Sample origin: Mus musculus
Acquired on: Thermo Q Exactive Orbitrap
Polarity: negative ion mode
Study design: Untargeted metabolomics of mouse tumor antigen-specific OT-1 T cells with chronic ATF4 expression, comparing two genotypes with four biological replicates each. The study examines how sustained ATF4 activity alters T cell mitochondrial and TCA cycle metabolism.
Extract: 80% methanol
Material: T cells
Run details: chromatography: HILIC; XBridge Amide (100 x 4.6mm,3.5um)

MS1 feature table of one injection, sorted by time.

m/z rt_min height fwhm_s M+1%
67.3443 10.90 5.2e4 14 -
103.0036 10.90 4.3e4 39 -
167.0462 10.90 4.0e4 51 -
165.0193 10.90 3.8e4 47 -
258.0384 10.90 3.5e4 12 -
227.0049 10.90 3.3e4 42 -
67.3432 10.90 3.1e4 10 -
76.0123 10.90 2.7e4 39 -
203.0825 10.90 2.6e4 31 -
234.0981 10.90 2.5e4 64 -
644.0326 10.93 1.6e5 17 28
628.0586 10.93 1.5e5 15 22
243.0273 10.93 3.0e4 29 -
138.0308 10.93 2.7e4 34 -
108.0455 10.93 2.7e4 44 -
92.9280 10.93 2.5e4 12 -
185.0567 10.93 2.3e4 24 -
89.0220 10.96 3.9e5 25 -
174.0884 10.96 2.8e5 17 -
223.0198 10.96 5.4e4 20 -
77.0156 10.96 4.5e4 49 -
129.0325 10.96 3.9e4 15 -
112.0234 10.96 3.3e4 66 -
233.0776 10.96 2.7e4 14 -
212.0905 10.96 2.7e4 41 -
249.1131 10.96 2.3e4 14 -
238.8915 10.99 8.4e4 9 -
166.9838 10.99 4.4e4 46 -
203.0672 10.99 3.8e4 15 -
129.0519 10.99 2.8e4 42 -
124.0023 10.99 2.5e4 31 -
96.9696 11.02 4.6e5 39 -
136.0403 11.02 2.7e5 309 -
243.0984 11.02 4.6e4 39 -
201.0880 11.02 3.0e4 57 -
141.0669 11.02 2.8e4 66 -
116.0387 11.02 2.6e4 12 -
116.0574 11.02 2.3e4 31 -
279.2326 11.02 2.1e4 15 -
89.1128 11.04 2.8e5 19 -
94.9807 11.04 9.1e4 22 -
119.0388 11.04 3.9e4 19 -
311.1095 11.04 3.8e4 10 -
130.1051 11.04 3.2e4 29 -
141.1925 11.04 3.0e4 22 -
171.0410 11.04 2.7e4 22 -
169.9917 11.04 2.3e4 17 -
124.0503 11.04 2.2e4 25 -
98.9667 11.07 1.5e5 46 -
110.0247 11.07 8.0e4 164 -
332.0306 11.07 7.7e4 12 -
129.0508 11.07 3.8e4 42 -
131.0655 11.07 3.1e4 32 -
215.0328 11.10 4.5e5 12 7
89.0219 11.10 3.9e5 25 -
131.0350 11.10 3.3e5 64 -
110.9852 11.10 2.4e5 41 -
157.0869 11.10 7.7e4 147 -
147.0451 11.10 6.1e4 69 -
535.0361 11.10 5.0e4 15 -
284.0985 11.10 3.3e4 10 -
128.0314 11.13 7.1e4 32 -
156.0014 11.13 4.1e4 41 -
143.1077 11.13 3.1e4 24 -
278.9288 11.13 2.9e4 12 -
113.0608 11.13 2.7e4 47 -
401.1306 11.13 2.3e4 29 -
613.1427 11.16 1.2e5 15 29
89.0151 11.16 1.1e5 35 -
89.0333 11.16 7.8e4 24 -
141.0113 11.16 4.7e4 47 -
78.9592 11.16 4.6e4 29 -
152.0645 11.16 2.1e4 15 -
89.0019 11.19 1.7e5 24 -
180.0595 11.19 5.4e4 19 -
69.0094 11.19 2.2e4 24 -
282.2520 11.19 2.2e4 27 -
184.0384 11.19 2.2e4 15 -
89.1128 11.21 3.5e5 8 -
120.0383 11.21 2.3e5 69 -
130.2428 11.21 1.9e5 10 -
269.0877 11.21 1.1e5 10 -
128.0306 11.21 8.6e4 41 -
116.2027 11.21 6.8e4 28 -
98.9558 11.21 6.3e4 15 -
170.8925 11.21 5.1e4 12 -
129.0325 11.21 3.7e4 25 -
119.1712 11.21 3.7e4 25 -
208.0726 11.21 3.2e4 32 -
303.0832 11.21 3.1e4 22 -
129.2095 11.21 3.1e4 31 -
222.0618 11.21 2.9e4 17 -
119.0306 11.21 2.9e4 7 -
143.0826 11.21 2.9e4 39 -
238.0929 11.21 2.9e4 14 -
127.8848 11.21 2.3e4 24 -
88.9361 11.24 2.6e5 10 -
184.0727 11.24 4.3e4 146 -
196.9352 11.24 4.2e4 7 -
178.9632 11.24 3.9e4 8 -
225.0615 11.24 3.3e4 10 -
133.0755 11.24 3.0e4 25 -
173.1184 11.24 2.6e4 22 -
337.0548 11.27 9.6e4 15 -
162.9571 11.27 9.5e4 25 -
263.0968 11.27 7.1e4 12 -
116.0771 11.27 5.7e4 20 -
221.0305 11.27 5.2e4 17 -
180.0417 11.27 4.7e4 23 -
435.0318 11.27 4.2e4 12 -
155.0827 11.27 3.6e4 74 -
144.0416 11.27 3.2e4 52 -
142.0411 11.27 2.7e4 34 -
128.9014 11.27 2.7e4 15 -
194.9370 11.30 4.6e5 13 -
232.8928 11.30 1.2e5 15 -
126.0197 11.30 3.8e4 54 -
190.0116 11.30 3.1e4 15 -
234.8910 11.30 2.7e4 8 -
330.8701 11.33 2.4e5 13 -
156.9374 11.33 2.3e5 10 -
157.0426 11.33 2.1e5 10 -
181.0716 11.33 1.1e5 48 -
292.9141 11.33 1.1e5 12 -
428.8474 11.33 9.4e4 10 -
172.9856 11.33 6.8e4 20 -
332.8677 11.33 5.1e4 13 -
130.0982 11.33 4.5e4 30 -
356.9406 11.33 3.8e4 15 -
394.8788 11.33 3.4e4 13 -
145.0406 11.33 2.1e4 8 -
156.9962 11.36 5.0e5 23 -
156.9815 11.36 2.3e5 20 -
156.9800 11.36 1.2e5 15 -
131.0844 11.36 1.2e5 69 -
157.0050 11.36 1.1e5 13 -
229.0482 11.36 6.4e4 22 -
132.0940 11.36 6.3e4 172 -
190.0720 11.36 5.7e4 57 -
160.9931 11.36 5.4e4 25 -
240.9521 11.36 5.2e4 17 -
164.9541 11.36 4.0e4 23 -
62.0213 11.36 3.3e4 61 -
152.0464 11.36 2.4e4 22 -
288.8870 11.36 2.3e4 12 -
228.0643 11.38 4.6e5 23 12
214.0486 11.38 2.3e5 25 -
143.9705 11.38 1.7e5 22 -
156.9679 11.38 1.1e5 17 -
230.9233 11.38 1.1e5 22 -
226.0122 11.38 9.8e4 22 -
137.9962 11.38 9.6e4 25 -
416.0221 11.38 9.5e4 82 -
646.8777 11.38 8.7e4 13 -
212.9571 11.38 7.5e4 18 -
426.8779 11.38 7.0e4 13 -
382.9556 11.38 6.8e4 18 -
588.8350 11.38 6.3e4 17 -
217.0119 11.38 5.4e4 22 -
171.0065 11.38 5.4e4 25 -
508.8862 11.38 5.2e4 12 -
858.0610 11.38 5.1e4 12 -
184.9856 11.38 4.9e4 15 -
123.0200 11.38 4.5e4 46 -
552.8753 11.38 4.4e4 13 -
153.0307 11.38 4.0e4 37 -
207.0508 11.38 3.2e4 29 -
201.0170 11.38 2.9e4 12 -
195.1138 11.38 2.8e4 32 -
138.0561 11.38 2.4e4 32 -
116.0860 11.38 2.3e4 13 -
130.0510 11.41 4.4e5 53 -
408.9116 11.41 3.1e5 13 -
548.8981 11.41 2.9e5 13 -
294.9030 11.41 1.8e5 20 -
392.8800 11.41 1.6e5 17 -
506.8879 11.41 1.5e5 13 -
452.9016 11.41 1.5e5 15 -
550.8770 11.41 1.3e5 15 -
328.9004 11.41 1.2e5 18 -
330.8981 11.41 1.2e5 13 -
186.0175 11.41 1.1e5 22 -
172.0015 11.41 1.1e5 22 -
550.8968 11.41 9.7e4 13 -
410.9096 11.41 8.5e4 15 -
490.8570 11.41 8.5e4 17 -
686.8151 11.41 7.6e4 12 -
648.8553 11.41 7.4e4 13 -
738.9396 11.41 7.2e4 8 -
114.9803 11.41 6.9e4 23 -
208.9622 11.41 5.8e4 27 -
428.8756 11.41 5.5e4 8 -
108.9018 11.41 5.3e4 27 -
454.8995 11.41 5.0e4 13 -
232.9206 11.41 4.8e4 15 -
540.0527 11.41 4.4e4 13 -
650.8553 11.41 3.8e4 13 -
296.9011 11.41 3.8e4 17 -
492.8554 11.41 3.6e4 15 -
194.9466 11.41 3.5e4 23 -
192.0878 11.41 3.2e4 27 -
326.0413 11.41 3.0e4 15 -
524.8543 11.41 2.6e4 10 -
101.0608 11.41 2.5e4 10 -
157.0443 11.44 2.5e5 15 -
91.0294 11.44 1.9e5 7 -
760.0844 11.44 1.7e5 17 28
284.9783 11.44 9.7e4 17 -
97.9770 11.44 6.9e4 22 -
227.0327 11.44 6.6e4 25 -
136.9416 11.44 6.0e4 12 -
262.0484 11.44 5.4e4 17 -
338.9292 11.44 5.2e4 15 -
784.7935 11.44 4.0e4 10 -
77.0156 11.44 3.8e4 32 -
431.0367 11.44 3.6e4 8 -
132.0665 11.44 3.0e4 63 -
201.1132 11.44 2.6e4 10 -
220.0017 11.44 2.5e4 15 -
156.9990 11.47 5.0e5 12 -
603.0041 11.47 3.0e5 15 30
158.9701 11.47 1.8e5 22 -
89.0469 11.47 1.6e5 30 -
157.0012 11.47 1.5e5 18 -
700.9849 11.47 1.0e5 12 -
354.9253 11.47 9.8e4 18 -
89.0348 11.47 8.5e4 20 -
157.0066 11.47 8.1e4 10 -
130.1041 11.47 5.4e4 29 -
156.5797 11.47 3.1e4 20 -
156.7861 11.49 2.8e5 8 -
88.9372 11.49 1.6e5 8 -
129.9329 11.49 9.3e4 15 -
139.9756 11.49 8.7e4 20 -
144.9735 11.49 8.6e4 20 -
286.8898 11.49 5.2e4 18 -
257.9692 11.49 4.9e4 13 -
110.8989 11.49 4.3e4 27 -
227.0047 11.49 3.7e4 8 -
184.0726 11.49 3.7e4 8 -
157.1970 11.52 4.4e5 23 -
156.7834 11.52 3.5e5 15 -
130.0823 11.52 2.1e5 54 -
210.0285 11.52 1.9e5 13 -
129.9310 11.52 1.4e5 28 -
156.9699 11.52 1.2e5 13 -
247.9844 11.52 9.5e4 8 -
89.0303 11.52 6.4e4 18 -
168.9907 11.52 6.0e4 18 -
230.0622 11.52 4.3e4 18 -
630.9057 11.52 4.2e4 7 -
211.0722 11.52 2.8e4 8 -
119.1713 11.52 2.6e4 10 -
118.0509 11.55 2.7e5 35 -
333.0593 11.55 2.3e5 15 -
392.9374 11.55 1.8e5 10 -
532.9246 11.55 1.4e5 7 -
346.0561 11.55 1.2e5 37 -
278.9288 11.55 9.0e4 5 -
265.0746 11.55 5.0e4 10 -
180.0377 11.55 4.7e4 20 -
444.0331 11.55 2.9e4 18 -
294.9603 11.58 4.5e5 8 -
516.9505 11.58 3.6e5 7 -
89.0275 11.58 3.1e5 25 -
376.9636 11.58 3.1e5 8 -
598.9546 11.58 2.1e5 7 -
269.0043 11.58 1.5e5 13 -
89.0022 11.58 1.5e5 69 -
474.9402 11.58 1.3e5 7 -
129.0192 11.58 1.1e5 20 -
196.9833 11.58 1.1e5 7 -
214.9492 11.58 6.3e4 13 -
366.9816 11.58 6.1e4 7 -
99.0451 11.58 3.9e4 17 -
120.0384 11.61 2.3e5 111 -
104.0352 11.61 2.2e5 15 -
458.9666 11.61 1.6e5 10 -
281.2485 11.61 1.1e5 275 -
344.9587 11.61 8.6e4 12 -
584.9803 11.61 8.2e4 10 -
193.0717 11.61 5.9e4 23 -
582.9812 11.63 4.4e5 16 -
442.9927 11.63 3.4e5 39 -
296.9523 11.63 1.9e5 13 -
508.9641 11.63 1.6e5 30 -
688.9479 11.63 1.3e5 10 -
606.9416 11.63 1.2e5 12 -
388.9847 11.63 1.2e5 21 -
224.9781 11.63 9.0e4 12 -
115.0512 11.63 7.0e4 45 -
115.9400 11.63 4.9e4 66 -
224.1039 11.63 4.4e4 32 -
310.0674 11.63 4.3e4 8 -
664.9850 11.66 3.0e5 26 35
88.9361 11.66 1.9e5 13 -
524.9952 11.66 1.5e5 21 -
828.9943 11.66 1.3e5 44 -
351.0076 11.66 1.2e5 18 -
378.9557 11.66 1.2e5 10 -
680.9615 11.66 9.6e4 10 -
151.0511 11.66 7.7e4 10 -
762.9670 11.66 5.9e4 13 -
141.0292 11.69 3.3e5 10 -
590.9683 11.69 2.2e5 33 -
306.9816 11.69 1.5e5 15 -
135.0451 11.69 1.5e5 328 -
183.0774 11.69 1.3e5 12 -
246.0744 11.69 1.3e5 15 -
68.0142 11.69 1.3e5 290 -
146.9832 11.69 1.1e5 31 -
426.9618 11.69 1.1e5 31 -
138.0197 11.69 7.9e4 21 -
460.9594 11.69 6.6e4 10 -
631.9721 11.69 6.0e4 7 -
121.0317 11.69 5.8e4 10 -
470.9881 11.69 5.5e4 10 -
486.9847 11.69 5.5e4 7 -
117.0688 11.69 5.0e4 15 -
116.0382 11.69 3.6e4 35 -
141.1944 11.71 4.9e5 8 -
141.0375 11.71 2.8e5 10 -
156.0279 11.71 2.3e5 74 -
232.0101 11.71 1.1e5 20 -
141.3689 11.71 8.5e4 13 -
433.0111 11.71 8.2e4 20 -
746.9892 11.74 1.9e5 21 -
169.0120 11.74 1.5e5 43 -
198.0883 11.74 6.2e4 28 -
542.9616 11.74 5.5e4 13 -
624.9676 11.74 5.4e4 12 -
141.0049 11.77 4.0e5 36 -
210.0381 11.77 3.0e5 51 -
140.9926 11.77 1.3e5 23 -
89.0340 11.77 9.3e4 18 -
814.0226 11.77 8.8e4 16 -
568.0105 11.80 2.6e5 33 56
82.0033 11.80 2.2e5 16 -
222.9281 11.80 8.4e4 13 -
200.9724 11.82 1.8e5 71 -
223.1101 11.82 1.2e5 25 -
185.0430 11.82 9.4e4 26 -
694.0093 11.85 1.9e5 30 -
89.0296 11.85 7.2e4 36 -
213.0935 11.88 1.4e5 64 -
100.0039 11.88 1.1e5 276 -
89.0284 11.88 9.6e4 16 -
813.0197 11.91 3.8e5 56 -
672.9722 11.91 2.3e5 38 -
754.9793 11.91 2.3e5 41 -
836.9841 11.91 2.1e5 48 -
528.9844 11.91 1.1e5 48 -
97.0263 11.91 7.1e4 33 -
213.0745 11.93 1.4e5 53 -
208.0825 11.93 1.4e5 105 -
705.9892 11.93 1.3e5 41 -
568.9863 11.93 1.0e5 23 -
269.2116 11.93 7.2e4 20 -
199.0779 11.93 7.0e4 13 -
586.9743 11.93 6.6e4 15 -
817.0131 11.96 1.5e5 43 -
668.9791 11.96 8.0e4 11 -
292.0109 11.96 7.7e4 28 -
211.0588 11.99 1.9e5 51 -
191.0561 11.99 9.3e4 141 -
196.0593 11.99 7.9e4 43 -
162.0772 12.02 4.3e5 754 -
282.9754 12.02 2.5e5 69 -
209.9997 12.02 2.3e5 54 -
222.9298 12.02 2.1e5 28 -
222.6738 12.02 1.4e5 16 -
254.0339 12.02 1.3e5 61 -
858.0181 12.02 9.4e4 16 -
184.0227 12.02 8.4e4 18 -
444.9848 12.04 4.0e5 57 -
448.0042 12.04 1.9e5 10 -
305.5820 12.04 1.7e5 34 -
470.9879 12.04 5.7e4 15 -
223.3694 12.07 2.9e5 21 -
426.0223 12.07 2.6e5 15 -
144.0244 12.07 1.6e5 69 -
530.0063 12.07 1.4e5 30 -
256.2362 12.07 1.1e5 263 -
116.0741 12.07 9.5e4 13 -
387.8257 12.07 9.4e4 18 -
787.9927 12.07 8.7e4 21 67
735.5112 12.07 8.2e4 11 -
131.0849 12.07 6.1e4 15 -
141.0375 12.10 4.6e5 8 33
141.0469 12.10 1.4e5 25 -
222.6691 12.12 2.2e5 33 -
364.9793 12.12 1.9e5 57 -
805.0337 12.12 1.5e5 13 -
653.0045 12.12 1.2e5 30 -
182.0128 12.12 1.1e5 34 -
203.0326 12.12 8.6e4 13 -
141.1070 12.12 8.2e4 21 -
295.0052 12.12 7.9e4 18 -
89.1135 12.12 7.3e4 15 -
146.9834 12.12 7.2e4 16 -
